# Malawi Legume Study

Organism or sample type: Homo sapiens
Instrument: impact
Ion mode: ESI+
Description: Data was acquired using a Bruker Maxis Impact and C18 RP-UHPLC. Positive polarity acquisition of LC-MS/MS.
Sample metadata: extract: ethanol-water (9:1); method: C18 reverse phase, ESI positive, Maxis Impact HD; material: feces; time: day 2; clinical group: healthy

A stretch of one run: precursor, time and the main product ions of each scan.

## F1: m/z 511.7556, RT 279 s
```
[121.1019, 169]
[126.0985, 50]
[142.8663, 52]
[160.1225, 47]
[177.1220, 70]
[179.0173, 59]
[184.0708, 48]
[189.1669, 48]
[203.1794, 48]
[207.0425, 47]
[211.0302, 48]
[219.0055, 47]
[230.1592, 52]
[241.1673, 59]
[247.2139, 65]
[255.0172, 50]
[274.9961, 47]
[279.0387, 160]
[280.0619, 56]
[293.0151, 52]
[331.1223, 61]
[373.9279, 75]
[390.0684, 48]
[390.1232, 48]
[462.1352, 50]
[467.0983, 50]
[481.0911, 149]
[482.0815, 118]
[491.1421, 52]
[491.2328, 56]
[491.9879, 65]
[495.2423, 48]
[500.2480, 999]
[500.7478, 323]
[500.8773, 54]
[501.2543, 61]
```

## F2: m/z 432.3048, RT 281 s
```
[97.0994, 107]
[135.1156, 103]
[136.0267, 75]
[136.0614, 999]
[139.0502, 89]
[145.1055, 117]
[149.0597, 89]
[157.1003, 132]
[158.1188, 71]
[158.9557, 107]
[180.1003, 75]
[191.0848, 71]
[203.1286, 82]
[214.0119, 75]
[224.1375, 92]
[230.8553, 100]
[244.9832, 92]
[261.2245, 96]
[271.2055, 124]
[271.9492, 146]
[293.9187, 92]
[302.1634, 103]
[307.7362, 75]
[310.2154, 78]
[310.8165, 75]
[334.2968, 128]
[366.7212, 110]
[381.3270, 92]
[383.2210, 89]
[394.0412, 135]
[397.3988, 85]
[410.6766, 110]
[411.2224, 82]
[413.3154, 107]
[419.9821, 78]
[420.5008, 121]
```

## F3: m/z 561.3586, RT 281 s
```
[82.9457, 61]
[99.9730, 70]
[128.9563, 126]
[135.1143, 99]
[143.0777, 70]
[145.0964, 88]
[150.1368, 114]
[160.0836, 93]
[191.1795, 64]
[210.0439, 67]
[219.9841, 93]
[249.1217, 58]
[249.1523, 61]
[292.0452, 82]
[314.0066, 70]
[315.1495, 61]
[334.9071, 58]
[345.8871, 82]
[356.1500, 99]
[366.3342, 88]
[367.3387, 114]
[383.2139, 70]
[383.3387, 88]
[386.1087, 85]
[415.9940, 82]
[449.2642, 64]
[455.9739, 61]
[460.9983, 67]
[474.8480, 88]
[475.9216, 79]
[498.3214, 91]
[516.9406, 88]
[536.9097, 79]
[558.1246, 129]
[559.3618, 93]
[561.3633, 999]
```

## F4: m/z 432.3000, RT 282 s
```
[95.0630, 65]
[119.0311, 51]
[131.0848, 65]
[136.0626, 999]
[137.0602, 128]
[139.0502, 57]
[154.9235, 51]
[175.1498, 57]
[179.1325, 83]
[253.2020, 63]
[273.0127, 48]
[279.2334, 125]
[283.1180, 171]
[302.9140, 74]
[306.9280, 63]
[311.8471, 117]
[321.1567, 102]
[323.1906, 74]
[325.2384, 51]
[329.1272, 51]
[335.0183, 57]
[337.9024, 77]
[339.6814, 137]
[351.9531, 63]
[357.2109, 51]
[371.2583, 63]
[399.2068, 60]
[402.9953, 63]
[404.8912, 74]
[407.0493, 60]
[407.1754, 51]
[408.1454, 63]
[414.2903, 80]
[414.3245, 117]
[415.2819, 51]
[432.2974, 899]
```

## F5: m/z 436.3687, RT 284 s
```
[82.0690, 449]
[83.0606, 406]
[95.0607, 999]
[112.0937, 348]
[125.0900, 420]
[149.0955, 319]
[170.9943, 333]
[175.1161, 463]
[175.1422, 377]
[208.1849, 623]
[227.1818, 333]
[233.0031, 565]
[241.9937, 348]
[258.9908, 348]
[266.9845, 348]
[304.8584, 377]
[306.1281, 319]
[311.1961, 377]
[313.1938, 377]
[323.8051, 449]
[362.9818, 565]
[364.3182, 463]
[369.7086, 449]
[382.3267, 406]
[397.4894, 406]
[399.0793, 391]
[399.2750, 435]
[399.3310, 319]
[407.3272, 435]
[419.0488, 478]
[419.3232, 681]
[426.4524, 348]
[427.1931, 536]
[432.6743, 391]
[433.3286, 333]
[434.7067, 420]
```

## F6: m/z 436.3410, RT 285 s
```
[103.0399, 343]
[112.0861, 999]
[119.0860, 328]
[160.0183, 343]
[174.9962, 453]
[186.9182, 390]
[230.1461, 359]
[258.2325, 437]
[258.9181, 359]
[269.0904, 328]
[283.0285, 437]
[283.2370, 328]
[296.2491, 359]
[298.0374, 453]
[313.3230, 328]
[318.1641, 609]
[333.9284, 593]
[348.0814, 343]
[353.1693, 375]
[354.0916, 343]
[363.1640, 390]
[368.8197, 406]
[381.4565, 484]
[395.1180, 406]
[396.9999, 578]
[397.1184, 375]
[399.7535, 328]
[400.2955, 375]
[404.9271, 390]
[414.9504, 328]
[415.1262, 609]
[418.7262, 453]
[419.3261, 734]
[427.2132, 531]
[427.7299, 468]
[428.6898, 437]
```

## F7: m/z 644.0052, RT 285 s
```
[85.9708, 58]
[117.9976, 63]
[119.0835, 55]
[140.9967, 55]
[141.0213, 55]
[166.0956, 113]
[236.0521, 63]
[282.9137, 55]
[311.0124, 66]
[315.9173, 72]
[317.0669, 171]
[317.1134, 108]
[320.8215, 61]
[334.9590, 102]
[343.1288, 58]
[353.2041, 55]
[423.0092, 61]
[423.0694, 55]
[436.3305, 63]
[450.2009, 72]
[453.9525, 63]
[475.3986, 72]
[488.0251, 77]
[520.2489, 58]
[541.2704, 58]
[547.0357, 58]
[550.1949, 63]
[582.2052, 113]
[602.0444, 75]
[603.8974, 69]
[604.0328, 72]
[620.0522, 66]
[626.0034, 66]
[640.9935, 141]
[641.3254, 80]
[644.0140, 999]
```

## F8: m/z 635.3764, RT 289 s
```
[107.0866, 37]
[118.0828, 45]
[134.9234, 39]
[136.0078, 45]
[136.9184, 54]
[151.0726, 37]
[172.9746, 42]
[207.1224, 44]
[238.9052, 39]
[259.9818, 40]
[270.9832, 40]
[295.9469, 45]
[321.2403, 44]
[327.2203, 39]
[357.0426, 67]
[377.0754, 44]
[385.1437, 52]
[420.4907, 44]
[432.8050, 42]
[447.6786, 49]
[459.3423, 617]
[460.3427, 126]
[501.3462, 45]
[512.2604, 42]
[514.4526, 40]
[531.1415, 40]
[541.2570, 42]
[563.8355, 64]
[573.3000, 52]
[573.9388, 42]
[574.5523, 56]
[576.2576, 59]
[579.4829, 56]
[590.1519, 56]
[595.3193, 42]
[635.3726, 999]
```

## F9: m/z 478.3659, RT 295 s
```
[80.9248, 56]
[111.0776, 54]
[112.0751, 63]
[120.0491, 42]
[154.0955, 151]
[156.0740, 102]
[185.1198, 54]
[214.9900, 37]
[232.0537, 47]
[233.0758, 58]
[263.2647, 47]
[278.0241, 77]
[304.9678, 42]
[306.2808, 56]
[313.0766, 86]
[315.0131, 40]
[318.8232, 63]
[332.9535, 58]
[339.2792, 47]
[357.0280, 47]
[359.2070, 47]
[361.1515, 65]
[372.2903, 40]
[383.2305, 84]
[392.9773, 63]
[401.3176, 65]
[420.3232, 42]
[436.3499, 75]
[476.3193, 54]
[478.3646, 999]
```

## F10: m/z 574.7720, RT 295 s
```
[101.0249, 110]
[109.0153, 134]
[114.0145, 100]
[119.0882, 160]
[143.0024, 94]
[161.1355, 97]
[185.0122, 120]
[185.1394, 120]
[191.1871, 117]
[224.0268, 97]
[227.1115, 107]
[237.0361, 97]
[261.0327, 194]
[263.0491, 110]
[275.9326, 107]
[331.9867, 107]
[337.2672, 94]
[339.0642, 97]
[347.0685, 104]
[356.0917, 110]
[390.3887, 94]
[423.1006, 137]
[425.0999, 177]
[455.3880, 110]
[481.0828, 421]
[482.0952, 134]
[491.7367, 90]
[495.2838, 100]
[513.2195, 107]
[542.0320, 110]
[554.2480, 97]
[557.3591, 97]
[561.6306, 94]
[563.2615, 999]
[563.7559, 535]
[564.2687, 388]
```

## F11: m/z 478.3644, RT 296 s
```
[111.0816, 32]
[113.0826, 45]
[139.1102, 40]
[150.0958, 42]
[154.0992, 231]
[167.1389, 34]
[176.9877, 44]
[177.0150, 37]
[193.0875, 42]
[205.0839, 63]
[242.1004, 42]
[250.1779, 42]
[255.1723, 40]
[260.1741, 37]
[279.2326, 38]
[309.2996, 35]
[337.2733, 66]
[345.2251, 45]
[351.0194, 37]
[370.8946, 40]
[391.3049, 90]
[396.2095, 55]
[399.9474, 54]
[409.4489, 42]
[409.9764, 42]
[418.4381, 45]
[419.3267, 56]
[423.2360, 35]
[435.3383, 63]
[436.0318, 34]
[436.0987, 52]
[436.3423, 68]
[451.3424, 35]
[459.1830, 37]
[462.0745, 34]
[478.3659, 999]
```

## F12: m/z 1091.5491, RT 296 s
```
[127.0386, 80]
[144.0854, 77]
[181.0953, 73]
[189.1623, 73]
[206.8421, 102]
[217.1973, 77]
[229.1962, 153]
[358.9956, 93]
[368.9033, 70]
[396.0323, 83]
[434.8757, 83]
[445.1259, 112]
[479.2415, 83]
[479.5523, 80]
[482.0872, 70]
[507.1259, 169]
[507.1423, 185]
[508.1419, 70]
[525.1541, 112]
[688.9329, 93]
[703.2585, 83]
[742.4767, 93]
[747.1194, 99]
[751.8425, 99]
[779.1858, 93]
[812.4424, 73]
[849.4376, 89]
[908.9467, 83]
[913.4531, 83]
[931.1719, 73]
[937.7291, 99]
[945.4907, 77]
[958.9127, 77]
[970.8016, 80]
[1032.7047, 121]
[1091.5441, 999]
```

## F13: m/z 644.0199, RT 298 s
```
[174.0046, 649]
[178.0048, 575]
[179.9712, 699]
[210.8902, 824]
[211.1313, 575]
[222.0449, 799]
[231.9255, 774]
[232.8443, 525]
[294.9156, 549]
[297.0252, 525]
[297.1471, 675]
[307.1736, 575]
[327.0248, 599]
[350.0555, 599]
[377.1451, 799]
[399.0018, 549]
[409.1400, 699]
[440.9178, 974]
[447.1083, 725]
[478.2086, 849]
[513.0238, 575]
[524.3434, 549]
[530.6851, 549]
[548.0005, 849]
[551.1941, 575]
[554.1951, 725]
[560.1905, 999]
[590.9702, 774]
[598.9890, 699]
[607.1614, 649]
[609.2128, 625]
[609.2616, 699]
[618.5980, 874]
[619.2839, 599]
[634.1563, 649]
[641.9841, 575]
```

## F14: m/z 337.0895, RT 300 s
```
[97.0249, 313]
[147.1153, 403]
[170.9838, 432]
[177.9520, 328]
[212.1550, 373]
[226.8757, 268]
[238.0334, 477]
[242.0027, 388]
[245.1322, 298]
[259.1356, 343]
[264.9532, 596]
[272.0526, 239]
[308.8919, 462]
[322.2082, 358]
[326.1556, 403]
[330.9237, 253]
[331.2204, 999]
[332.2095, 417]
[333.2112, 358]
[335.2113, 954]
```

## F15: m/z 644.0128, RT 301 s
```
[120.0766, 107]
[122.9687, 75]
[138.9160, 71]
[153.8887, 94]
[156.0844, 81]
[182.9753, 101]
[187.1087, 81]
[213.1550, 71]
[236.9584, 88]
[241.0959, 165]
[253.8305, 71]
[255.2090, 91]
[275.0786, 75]
[286.9849, 71]
[331.1591, 65]
[375.9660, 101]
[393.1078, 65]
[395.2514, 114]
[401.1744, 71]
[408.2701, 97]
[440.1546, 78]
[443.0161, 65]
[469.2544, 68]
[479.1124, 71]
[511.9407, 97]
[521.5142, 94]
[525.6163, 94]
[555.8801, 107]
[561.5329, 91]
[566.3624, 68]
[583.5035, 84]
[584.9482, 91]
[602.0346, 78]
[618.0239, 123]
[621.2774, 78]
[644.0156, 999]
```

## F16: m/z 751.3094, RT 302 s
```
[135.0729, 32]
[137.1000, 39]
[163.0541, 32]
[175.1327, 32]
[190.8884, 47]
[276.1364, 32]
[290.0698, 40]
[317.0190, 36]
[337.0985, 75]
[341.1630, 39]
[342.9851, 43]
[349.6916, 32]
[358.9505, 36]
[389.2007, 49]
[393.1650, 35]
[409.1591, 49]
[436.7429, 33]
[437.0926, 75]
[437.1938, 999]
[437.2530, 47]
[438.1990, 338]
[439.1963, 125]
[514.9758, 35]
[537.4878, 44]
[606.7557, 36]
[611.6386, 33]
[656.7321, 44]
[660.9251, 47]
[670.1629, 39]
[678.0142, 50]
[693.0517, 40]
[700.5159, 46]
[705.0256, 71]
[705.9146, 39]
[714.1403, 39]
[723.0199, 42]
```

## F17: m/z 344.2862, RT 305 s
```
[77.0038, 37]
[85.0298, 999]
[85.1040, 54]
[86.0328, 42]
[87.0362, 67]
[109.0997, 42]
[112.1104, 40]
[114.1283, 144]
[128.1409, 56]
[144.0978, 107]
[147.0417, 51]
[150.9620, 51]
[162.8270, 42]
[163.0833, 83]
[172.9752, 38]
[184.1821, 38]
[231.1442, 43]
[241.2337, 51]
[243.7919, 67]
[246.9487, 61]
[247.1274, 43]
[247.9944, 45]
[254.2461, 40]
[260.1344, 48]
[260.2476, 48]
[266.1500, 38]
[267.9131, 42]
[278.8459, 45]
[285.2042, 534]
[286.2123, 107]
[289.8964, 37]
[290.8281, 42]
[300.1925, 42]
[319.0910, 37]
[325.2534, 83]
[327.2601, 45]
```

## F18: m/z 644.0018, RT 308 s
```
[98.9871, 749]
[120.0843, 799]
[134.9231, 824]
[155.0126, 600]
[209.9771, 724]
[216.0698, 674]
[223.1091, 474]
[240.9653, 474]
[263.0811, 624]
[299.1385, 474]
[303.0356, 549]
[307.0124, 474]
[313.0056, 774]
[321.0016, 549]
[328.9135, 474]
[335.0274, 500]
[344.0829, 500]
[348.1067, 574]
[351.2212, 549]
[353.1969, 574]
[368.7903, 649]
[403.1297, 500]
[411.6935, 999]
[426.3280, 500]
[428.3827, 500]
[479.1949, 500]
[528.0212, 749]
[535.2502, 699]
[544.6541, 500]
[548.1867, 724]
[550.9368, 674]
[559.0262, 524]
[561.0094, 524]
[588.9935, 649]
[591.3687, 524]
[630.3416, 549]
```

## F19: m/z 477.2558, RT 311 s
```
[87.9603, 21]
[157.0610, 39]
[161.1316, 26]
[235.9965, 29]
[247.1812, 28]
[315.2395, 23]
[349.7546, 25]
[357.2864, 34]
[358.2841, 29]
[380.1933, 24]
[381.2391, 23]
[393.7134, 22]
[395.2219, 92]
[396.2232, 34]
[403.2715, 26]
[413.2358, 109]
[414.1466, 21]
[414.2370, 94]
[415.2469, 29]
[415.2783, 32]
[431.2481, 487]
[431.4692, 32]
[432.2537, 121]
[433.2559, 26]
[440.2536, 46]
[449.2582, 999]
[450.2596, 280]
[450.4101, 22]
[451.2021, 22]
[451.2663, 57]
[455.2681, 24]
[467.2669, 344]
[467.5616, 21]
[468.2723, 72]
[469.2837, 37]
[477.2590, 55]
```

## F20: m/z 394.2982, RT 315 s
```
[85.0311, 552]
[86.0963, 447]
[99.9858, 657]
[121.1054, 605]
[145.1074, 947]
[156.1814, 526]
[162.0927, 683]
[162.1207, 552]
[168.9972, 473]
[169.0886, 763]
[211.0635, 631]
[223.0563, 710]
[239.2436, 736]
[250.9379, 579]
[252.8734, 605]
[263.1310, 526]
[311.1959, 631]
[316.0938, 552]
[317.9511, 605]
[326.9953, 789]
[328.9527, 710]
[331.6986, 657]
[333.0875, 789]
[334.1790, 447]
[334.9170, 447]
[335.2146, 526]
[349.9221, 683]
[351.9518, 605]
[357.0721, 473]
[368.9975, 473]
[369.8116, 500]
[371.2687, 841]
[373.6530, 579]
[374.2385, 841]
[386.2312, 657]
[392.2736, 999]
```

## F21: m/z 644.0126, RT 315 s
```
[86.1000, 115]
[126.0649, 102]
[135.1121, 70]
[157.0643, 96]
[170.0912, 109]
[215.0603, 96]
[217.0186, 90]
[235.0520, 61]
[236.9897, 93]
[277.9533, 64]
[301.9200, 67]
[311.0225, 80]
[317.2725, 115]
[321.2185, 61]
[364.8555, 64]
[367.1540, 70]
[447.0470, 83]
[447.4361, 74]
[488.2954, 64]
[499.0449, 67]
[503.1927, 83]
[506.5784, 80]
[522.1510, 135]
[523.3457, 74]
[525.1729, 64]
[541.7556, 61]
[543.0308, 74]
[591.5280, 109]
[594.8244, 83]
[598.1976, 64]
[621.9972, 77]
[631.5251, 67]
[632.4988, 77]
[641.0332, 70]
[641.2979, 61]
[644.0110, 999]
```

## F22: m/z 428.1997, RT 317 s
```
[84.9608, 84]
[99.0467, 67]
[99.9875, 72]
[130.0862, 51]
[156.0382, 55]
[177.1294, 51]
[178.0225, 60]
[189.1597, 65]
[207.0131, 53]
[211.0246, 55]
[211.2027, 58]
[215.0256, 63]
[228.0613, 48]
[233.0543, 77]
[239.2411, 67]
[255.0435, 46]
[264.2689, 79]
[266.1378, 70]
[269.0595, 58]
[285.2380, 79]
[310.9646, 53]
[329.2627, 75]
[341.9157, 63]
[347.1433, 55]
[354.9246, 91]
[355.9986, 51]
[361.2686, 46]
[383.2250, 58]
[385.1755, 53]
[396.0148, 53]
[406.8354, 55]
[408.2538, 70]
[417.6529, 75]
[426.2689, 113]
[426.3169, 46]
[428.1997, 999]
```

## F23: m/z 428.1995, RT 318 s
```
[107.0881, 86]
[109.0331, 105]
[135.9916, 105]
[140.0303, 86]
[155.1083, 89]
[177.9591, 80]
[192.9485, 83]
[200.0430, 83]
[200.0866, 80]
[203.0201, 201]
[216.0627, 89]
[227.0084, 93]
[231.0966, 99]
[239.1304, 128]
[249.2176, 86]
[255.2471, 80]
[266.1354, 83]
[285.2391, 214]
[297.2417, 80]
[299.1165, 89]
[309.0562, 223]
[343.1800, 147]
[359.1829, 80]
[368.3400, 109]
[369.0203, 96]
[389.2199, 89]
[393.2216, 102]
[394.6866, 102]
[407.0536, 93]
[408.2487, 131]
[410.2773, 140]
[414.8823, 105]
[419.1054, 89]
[426.2677, 140]
[426.3221, 115]
[428.1974, 999]
```

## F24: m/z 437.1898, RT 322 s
```
[99.9862, 79]
[119.0576, 104]
[121.1037, 110]
[135.1167, 58]
[136.9176, 104]
[147.1129, 61]
[172.9635, 85]
[173.0426, 64]
[225.0890, 64]
[230.0530, 55]
[243.9439, 49]
[252.0683, 58]
[258.0974, 113]
[329.0697, 88]
[345.2366, 100]
[357.1588, 52]
[359.6783, 91]
[362.2954, 79]
[362.8958, 97]
[399.2370, 85]
[399.3197, 76]
[437.1949, 999]
```

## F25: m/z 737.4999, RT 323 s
```
[86.0956, 52]
[133.0623, 57]
[133.9614, 46]
[184.0767, 57]
[329.1660, 70]
[347.9349, 48]
[354.8571, 48]
[354.9762, 50]
[378.9191, 57]
[422.3515, 61]
[453.1790, 59]
[477.2338, 68]
[491.1562, 55]
[491.4882, 63]
[494.0286, 61]
[495.0778, 50]
[501.2546, 52]
[505.2423, 50]
[522.0772, 63]
[540.6577, 57]
[546.0040, 61]
[553.5500, 57]
[556.9784, 83]
[571.8170, 59]
[596.2465, 48]
[622.0325, 89]
[637.1356, 50]
[644.9307, 48]
[654.5178, 63]
[673.1315, 52]
[685.8752, 48]
[696.0112, 48]
[723.5757, 59]
[734.4874, 55]
[735.4133, 50]
[737.5081, 999]
```

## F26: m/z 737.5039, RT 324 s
```
[125.0269, 22]
[133.0093, 14]
[184.0701, 13]
[223.1398, 17]
[229.1573, 13]
[237.2296, 29]
[239.0352, 13]
[248.9133, 19]
[264.9961, 22]
[326.8268, 13]
[349.0880, 15]
[351.0770, 14]
[376.0571, 21]
[384.8825, 22]
[396.7697, 24]
[425.1942, 17]
[428.7023, 43]
[437.2125, 19]
[480.9460, 16]
[493.1877, 13]
[564.2853, 14]
[577.2896, 16]
[605.0614, 20]
[617.3177, 14]
[621.3580, 13]
[659.0518, 16]
[677.2265, 14]
[678.0275, 14]
[679.1802, 15]
[692.0630, 13]
[701.2823, 24]
[701.4548, 15]
[705.0333, 14]
[731.0269, 15]
[735.8957, 22]
[737.5024, 999]
```

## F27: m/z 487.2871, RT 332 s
```
[100.9831, 68]
[148.0078, 107]
[156.0271, 84]
[179.0104, 73]
[180.1133, 73]
[201.0203, 76]
[240.9836, 160]
[241.9906, 52]
[280.0790, 81]
[291.0296, 78]
[299.2565, 84]
[310.0266, 60]
[313.2079, 58]
[313.2690, 68]
[324.2919, 76]
[330.7928, 60]
[333.1010, 65]
[344.1328, 55]
[354.1245, 102]
[357.1432, 71]
[367.1751, 58]
[399.9893, 60]
[407.0434, 60]
[423.1885, 52]
[423.5171, 52]
[434.1010, 110]
[437.1913, 131]
[442.1914, 68]
[443.1980, 58]
[457.0565, 120]
[460.1880, 52]
[464.7472, 58]
[464.9033, 73]
[466.5356, 60]
[484.2830, 112]
[487.2896, 999]
```

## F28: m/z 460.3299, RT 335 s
```
[112.8981, 82]
[136.0614, 727]
[137.0638, 119]
[137.0916, 61]
[165.0955, 75]
[174.9933, 109]
[177.0900, 78]
[184.9376, 65]
[216.1700, 68]
[243.1511, 95]
[261.1185, 105]
[277.0056, 65]
[277.1148, 78]
[282.9261, 88]
[297.1958, 85]
[299.2699, 61]
[306.8747, 136]
[335.1936, 78]
[339.1906, 75]
[341.1429, 78]
[364.0399, 78]
[365.0548, 85]
[373.2036, 61]
[376.0179, 88]
[385.2484, 82]
[396.2754, 71]
[405.2274, 99]
[407.1604, 61]
[409.0009, 95]
[413.6859, 82]
[419.2173, 126]
[421.2354, 95]
[442.8041, 129]
[455.1407, 78]
[455.1945, 78]
[460.3318, 999]
```

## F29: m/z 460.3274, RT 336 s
```
[85.1001, 73]
[116.0466, 98]
[116.0707, 76]
[130.0907, 105]
[136.0618, 520]
[136.9208, 89]
[137.0828, 70]
[138.9816, 89]
[139.1091, 67]
[178.0462, 98]
[183.0348, 73]
[183.1893, 67]
[234.1096, 92]
[236.1178, 82]
[258.1143, 79]
[279.2272, 95]
[286.2436, 86]
[299.0073, 92]
[332.9676, 89]
[334.9360, 70]
[371.0659, 70]
[374.8813, 67]
[377.1384, 79]
[399.1338, 73]
[401.2026, 82]
[415.0073, 111]
[419.2205, 358]
[419.7843, 70]
[424.9484, 101]
[426.0275, 95]
[427.0061, 114]
[436.1163, 105]
[438.0161, 200]
[450.3243, 162]
[457.3096, 70]
[460.3310, 999]
```

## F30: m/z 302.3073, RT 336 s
```
[81.0678, 106]
[82.0597, 42]
[83.0867, 68]
[91.0548, 38]
[109.1013, 40]
[121.1025, 47]
[136.9192, 49]
[149.0157, 45]
[151.0203, 29]
[174.0358, 43]
[211.1477, 55]
[211.2062, 38]
[212.1962, 52]
[212.9965, 35]
[214.0916, 31]
[219.0398, 57]
[229.0647, 38]
[233.0988, 47]
[247.2470, 52]
[252.2701, 54]
[252.9223, 29]
[264.2632, 85]
[265.2736, 36]
[266.2808, 127]
[282.2786, 999]
[283.1639, 40]
[283.2832, 395]
[284.2156, 40]
[284.2916, 314]
[285.2968, 76]
[286.3156, 45]
[287.1681, 31]
[291.1256, 57]
[292.9146, 40]
[300.2995, 76]
[302.3090, 300]
```

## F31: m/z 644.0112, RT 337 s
```
[140.0679, 74]
[151.0779, 83]
[157.0660, 86]
[160.9303, 74]
[172.9567, 68]
[244.0978, 61]
[244.9770, 71]
[249.1195, 80]
[255.2150, 61]
[285.0199, 58]
[302.2883, 65]
[302.3133, 83]
[328.1478, 80]
[341.3035, 61]
[353.1983, 58]
[387.1602, 123]
[389.0761, 86]
[402.0392, 65]
[409.0656, 95]
[411.9431, 86]
[427.0779, 86]
[443.2176, 68]
[444.9018, 61]
[499.8539, 68]
[503.1990, 58]
[524.7054, 105]
[556.9413, 80]
[573.2162, 77]
[575.5233, 65]
[591.9798, 71]
[599.0183, 74]
[633.6835, 98]
[640.7979, 92]
[642.0019, 74]
[642.3978, 111]
[644.0098, 999]
```

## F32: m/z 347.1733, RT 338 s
```
[113.0632, 73]
[131.0047, 75]
[136.0629, 51]
[164.2089, 87]
[171.0912, 46]
[180.9264, 63]
[189.0422, 56]
[191.0338, 119]
[217.9636, 58]
[228.0574, 53]
[236.0042, 58]
[256.2381, 97]
[275.1718, 85]
[301.0321, 44]
[316.0358, 41]
[319.0870, 53]
[325.1815, 61]
[328.2886, 41]
[337.1956, 70]
[345.1302, 41]
[345.2874, 61]
[347.1745, 999]
```

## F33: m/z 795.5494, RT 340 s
```
[88.0386, 15]
[117.0939, 14]
[140.0672, 20]
[169.0584, 19]
[184.0764, 26]
[188.9140, 30]
[285.9779, 18]
[288.1625, 23]
[306.0630, 26]
[308.9214, 19]
[318.1652, 27]
[319.2112, 17]
[325.1216, 17]
[329.1104, 16]
[366.1718, 16]
[465.2105, 20]
[490.2195, 19]
[506.3148, 15]
[544.3734, 25]
[555.2866, 16]
[555.7084, 20]
[560.2036, 16]
[594.5320, 26]
[622.0330, 21]
[636.4711, 19]
[653.4651, 24]
[657.3470, 19]
[673.0068, 23]
[695.3632, 17]
[727.1602, 23]
[728.9672, 20]
[754.1103, 15]
[755.6343, 29]
[791.5645, 24]
[793.4846, 36]
[795.5435, 999]
```

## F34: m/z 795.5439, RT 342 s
```
[117.0958, 15]
[147.1138, 11]
[170.8994, 13]
[173.0382, 14]
[184.0761, 20]
[211.0785, 15]
[264.2696, 12]
[295.1262, 12]
[301.1038, 14]
[357.2944, 12]
[358.2021, 18]
[439.0529, 23]
[444.8589, 15]
[454.6803, 13]
[463.2000, 16]
[480.7364, 12]
[483.0679, 16]
[582.0341, 13]
[606.0417, 12]
[629.8093, 15]
[639.0071, 14]
[656.2686, 15]
[685.9222, 17]
[716.1232, 15]
[716.3398, 17]
[719.1189, 12]
[732.5376, 13]
[746.3856, 12]
[747.3749, 11]
[747.9856, 12]
[761.2169, 13]
[777.0002, 14]
[789.0560, 12]
[792.6299, 13]
[793.5037, 11]
[795.5446, 999]
```

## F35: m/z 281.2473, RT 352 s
```
[81.0710, 666]
[95.0874, 866]
[111.1197, 533]
[115.1054, 444]
[118.9218, 444]
[121.1010, 644]
[123.1140, 444]
[125.0349, 533]
[125.0963, 400]
[125.1299, 444]
[130.0240, 621]
[130.9969, 488]
[136.9326, 666]
[141.1263, 422]
[147.1236, 444]
[162.9460, 555]
[163.1500, 488]
[166.0688, 400]
[179.1430, 400]
[184.0755, 999]
[186.1610, 511]
[193.1649, 466]
[199.1648, 422]
[199.9696, 599]
[203.9727, 599]
[209.1320, 688]
[233.9919, 666]
[240.9956, 555]
[245.2079, 422]
[245.2283, 444]
[256.9907, 577]
[258.1285, 621]
[259.8788, 400]
[264.2486, 577]
[265.2122, 533]
[265.2527, 422]
```

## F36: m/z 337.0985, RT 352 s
```
[88.0272, 218]
[109.0244, 191]
[109.1018, 163]
[123.0933, 145]
[126.0315, 227]
[135.1149, 173]
[161.0989, 236]
[169.1578, 254]
[189.1248, 154]
[190.9615, 200]
[191.0452, 191]
[192.9123, 182]
[194.0424, 254]
[202.1352, 173]
[213.9302, 282]
[231.1542, 200]
[235.8909, 245]
[242.1091, 236]
[247.2036, 154]
[249.1794, 182]
[257.1149, 145]
[272.7865, 163]
[273.0963, 209]
[275.2177, 263]
[287.1187, 254]
[293.1324, 163]
[312.9144, 209]
[318.3845, 272]
[319.1862, 236]
[322.2701, 145]
[330.2190, 191]
[335.2210, 999]
[335.3073, 163]
```

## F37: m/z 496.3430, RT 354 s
```
[88.0415, 40]
[104.0944, 35]
[125.0005, 55]
[136.0790, 42]
[144.9100, 40]
[149.1358, 32]
[154.9305, 38]
[178.9810, 27]
[180.9611, 37]
[184.0723, 999]
[185.0773, 154]
[228.9795, 61]
[234.9934, 27]
[236.1447, 51]
[247.8938, 30]
[251.9666, 47]
[280.8924, 61]
[286.1212, 27]
[310.9512, 49]
[318.1424, 44]
[322.3499, 32]
[353.3024, 30]
[369.1740, 25]
[380.2154, 37]
[401.2125, 25]
[421.1660, 38]
[429.1736, 25]
[437.2068, 62]
[474.2061, 28]
[488.0319, 48]
[491.8274, 31]
[493.2427, 28]
[493.2833, 71]
[493.3160, 47]
[494.3306, 73]
[496.3401, 210]
```

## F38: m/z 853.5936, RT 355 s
```
[86.0934, 44]
[147.0334, 64]
[181.1273, 52]
[184.0723, 170]
[203.1806, 50]
[233.0701, 46]
[237.9629, 50]
[256.9435, 50]
[271.0266, 70]
[290.1058, 75]
[321.0883, 50]
[367.2266, 70]
[438.1281, 60]
[483.9812, 52]
[491.1454, 46]
[540.9953, 60]
[542.3188, 68]
[544.2931, 52]
[563.2498, 46]
[565.3905, 44]
[585.9820, 41]
[600.9606, 50]
[664.5739, 56]
[679.4135, 56]
[692.0781, 52]
[735.3079, 41]
[739.0154, 62]
[747.0181, 52]
[785.9661, 48]
[788.9536, 62]
[789.9599, 41]
[800.6227, 48]
[816.8772, 73]
[826.9500, 70]
[851.6634, 48]
[853.5875, 999]
```

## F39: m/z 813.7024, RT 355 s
```
[86.0947, 37]
[104.1064, 34]
[124.9988, 46]
[132.9293, 32]
[133.9727, 45]
[184.0726, 999]
[185.0797, 61]
[211.1252, 35]
[216.9742, 34]
[251.9661, 31]
[254.2512, 35]
[258.1508, 31]
[283.1091, 74]
[300.1632, 38]
[308.2944, 46]
[324.9557, 40]
[327.9911, 49]
[335.1279, 32]
[365.2169, 31]
[393.2439, 38]
[408.0941, 45]
[409.0136, 35]
[493.1852, 54]
[508.2673, 38]
[531.0738, 32]
[533.0797, 40]
[535.1899, 57]
[548.7393, 46]
[552.5424, 80]
[555.5512, 32]
[588.0663, 37]
[626.6791, 61]
[678.1611, 34]
[735.0103, 41]
[763.5994, 52]
[794.9303, 41]
```

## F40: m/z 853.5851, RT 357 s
```
[184.0713, 68]
[189.1666, 27]
[197.1256, 27]
[242.9709, 30]
[313.2800, 49]
[335.2096, 27]
[337.2007, 35]
[343.3416, 30]
[352.9749, 32]
[356.2191, 31]
[370.8062, 35]
[372.2129, 30]
[401.1205, 59]
[407.8250, 35]
[411.3632, 37]
[422.2316, 27]
[447.2806, 33]
[449.1942, 27]
[454.2982, 31]
[481.8651, 44]
[542.2956, 35]
[556.2072, 44]
[598.8131, 44]
[617.2689, 30]
[623.6446, 36]
[680.9764, 33]
[704.4014, 32]
[762.0436, 32]
[775.1033, 44]
[778.9027, 32]
[828.9214, 28]
[832.9905, 27]
[848.9974, 28]
[849.6354, 69]
[851.6075, 28]
[853.5869, 999]
```
